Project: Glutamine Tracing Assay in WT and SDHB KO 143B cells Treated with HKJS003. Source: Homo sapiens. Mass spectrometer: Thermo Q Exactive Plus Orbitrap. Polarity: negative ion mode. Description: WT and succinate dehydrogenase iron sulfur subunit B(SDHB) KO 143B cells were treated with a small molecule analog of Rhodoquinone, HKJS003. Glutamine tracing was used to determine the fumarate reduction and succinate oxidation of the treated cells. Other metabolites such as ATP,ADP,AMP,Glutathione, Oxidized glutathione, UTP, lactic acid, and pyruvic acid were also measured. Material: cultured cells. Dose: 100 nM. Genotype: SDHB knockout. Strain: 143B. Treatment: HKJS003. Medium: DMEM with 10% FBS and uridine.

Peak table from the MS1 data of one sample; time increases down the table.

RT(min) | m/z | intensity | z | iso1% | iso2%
2.56 | 513.155 | 9.1e4 | 1 | 24 | -
2.56 | 178.061 | 5.6e4 | - | - | -
2.56 | 160.062 | 5.1e4 | - | - | -
2.59 | 136.051 | 2.4e5 | - | - | -
2.59 | 76.003 | 1.4e5 | - | - | -
2.59 | 108.019 | 1.4e5 | - | - | -
2.59 | 150.030 | 9.5e4 | - | - | -
2.59 | 184.062 | 9.2e4 | - | - | -
2.59 | 138.030 | 7.2e4 | - | - | -
2.59 | 135.030 | 7.1e4 | - | - | -
2.59 | 117.019 | 7.0e4 | - | - | -
2.59 | 172.991 | 6.9e4 | - | - | -
2.59 | 164.082 | 6.9e4 | - | - | -
2.59 | 174.078 | 6.2e4 | - | - | -
2.59 | 140.045 | 5.7e4 | - | - | -
2.59 | 357.062 | 5.8e4 | - | - | -
2.61 | 144.045 | 9.4e4 | - | - | -
2.61 | 152.046 | 6.2e4 | - | - | -
2.61 | 196.062 | 5.2e4 | - | - | -
2.63 | 203.093 | 6.4e4 | - | - | -
2.63 | 107.037 | 6.3e4 | - | - | -
2.63 | 135.067 | 6.3e4 | - | - | -
2.66 | 172.062 | 1.4e5 | - | - | -
2.66 | 228.089 | 6.4e4 | - | - | -
2.66 | 94.992 | 5.7e4 | - | - | -
2.66 | 146.054 | 5.2e4 | - | - | -
2.68 | 117.928 | 6.9e4 | - | - | -
2.68 | 171.011 | 5.5e4 | - | - | -
2.71 | 174.055 | 9.5e4 | - | - | -
2.71 | 185.111 | 5.1e4 | - | - | -
2.73 | 113.060 | 5.2e4 | - | - | -
2.74 | 371.060 | 2.9e5 | 1 | 24 | 4
2.76 | 244.061 | 8.6e4 | - | - | -
2.78 | 164.046 | 2.2e5 | - | - | -
2.78 | 210.078 | 9.9e4 | - | - | -
2.78 | 108.038 | 7.5e4 | - | - | -
2.80 | 183.067 | 9.8e4 | - | - | -
2.80 | 216.089 | 9.0e4 | - | - | -
2.80 | 225.089 | 8.6e4 | - | - | -
2.80 | 162.078 | 7.7e4 | - | - | -
